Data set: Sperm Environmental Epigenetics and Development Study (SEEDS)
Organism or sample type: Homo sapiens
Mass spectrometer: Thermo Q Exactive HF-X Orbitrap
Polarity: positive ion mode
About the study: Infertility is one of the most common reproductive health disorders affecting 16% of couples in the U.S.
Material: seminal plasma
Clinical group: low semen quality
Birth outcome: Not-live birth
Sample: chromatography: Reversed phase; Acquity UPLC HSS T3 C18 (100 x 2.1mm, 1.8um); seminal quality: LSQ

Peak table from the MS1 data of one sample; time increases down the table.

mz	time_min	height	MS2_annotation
102.970	0.08	2.2e7
136.953	0.13	2.2e7
102.115	0.44	2.7e9
93.602	0.44	9.5e8
129.139	0.44	6.3e8	C7H17N2+
146.165	0.44	6.0e8
183.142	0.44	5.9e8
112.112	0.44	5.3e8	C7H14N+
174.136	0.44	4.2e8
71.073	0.44	2.3e8
79.586	0.44	3.3e7
264.168	0.44	2.8e7
247.189	0.44	2.0e7
85.089	0.46	1.1e9
102.617	0.46	3.5e8
84.081	0.46	1.6e8	C5H10N+
85.590	0.46	1.3e8
94.104	0.46	1.2e8
365.276	0.46	1.1e8	C16H37N4O5+
102.614	0.46	4.6e7
165.131	0.46	4.3e7
347.265	0.46	4.2e7	C16H35N4O4+
141.139	0.46	2.2e7
71.575	0.46	2.0e7
102.115	0.48	3.0e9
203.223	0.48	1.9e9	C10H27N4+
93.602	0.48	1.0e9
105.003	0.48	2.8e8
71.073	0.48	2.1e8
204.226	0.48	2.1e8
130.142	0.48	4.8e7
147.169	0.48	4.8e7
287.175	0.48	3.3e7
271.198	0.48	2.7e7
105.003	0.49	3.9e8
86.993	0.49	1.5e8
311.142	0.49	3.5e7
102.970	0.51	9.5e8
116.986	0.51	2.0e8
148.976	0.51	1.4e8
132.998	0.51	1.2e8
106.004	0.51	1.1e8
130.965	0.51	1.1e8
101.008	0.51	8.9e7
218.984	0.51	7.0e7
121.017	0.51	5.5e7
120.020	0.51	4.7e7
133.035	0.51	4.7e7
140.953	0.51	4.2e7
151.009	0.51	4.2e7
166.637	0.51	4.1e7
147.014	0.51	3.9e7
72.081	0.51	3.4e7
88.990	0.51	3.3e7
87.994	0.51	3.3e7
126.937	0.51	2.9e7
162.991	0.51	2.8e7
106.963	0.51	2.6e7
84.960	0.53	5.3e8
216.951	0.53	1.1e8
123.014	0.53	9.3e7
144.948	0.53	5.0e7
232.928	0.53	4.9e7
158.963	0.53	4.5e7
214.918	0.53	4.2e7
137.030	0.53	3.1e7
234.961	0.53	2.9e7
256.895	0.53	2.9e7
160.960	0.53	2.9e7
213.098	0.53	2.7e7
142.949	0.53	2.6e7
146.944	0.53	2.5e7
89.107	0.53	2.4e7
240.917	0.53	2.0e7
138.992	0.53	2.0e7
156.077	0.54	3.0e7	C6H10N3O2+
148.116	0.54	2.7e7
133.097	0.54	2.4e7
226.952	0.57	4.7e8
242.925	0.57	1.3e8
225.205	0.57	6.4e7
362.926	0.57	5.5e7
169.095	0.57	5.5e7
430.914	0.57	5.1e7
294.939	0.57	4.6e7
174.938	0.57	2.9e7
310.913	0.57	1.9e7
156.077	0.61	1.4e8	C6H10N3O2+
203.053	0.61	1.1e8
178.059	0.61	8.7e7
219.027	0.61	3.8e7
176.122	0.61	3.7e7
245.234	0.61	2.8e7	N1-acetylspermine, C12H28N4O [M+H]+
104.107	0.62	9.3e9
110.071	0.62	3.4e7
147.077	0.64	5.5e8
258.110	0.64	5.0e8
240.109	0.64	2.3e8
241.102	0.64	1.1e8
102.055	0.64	7.2e7
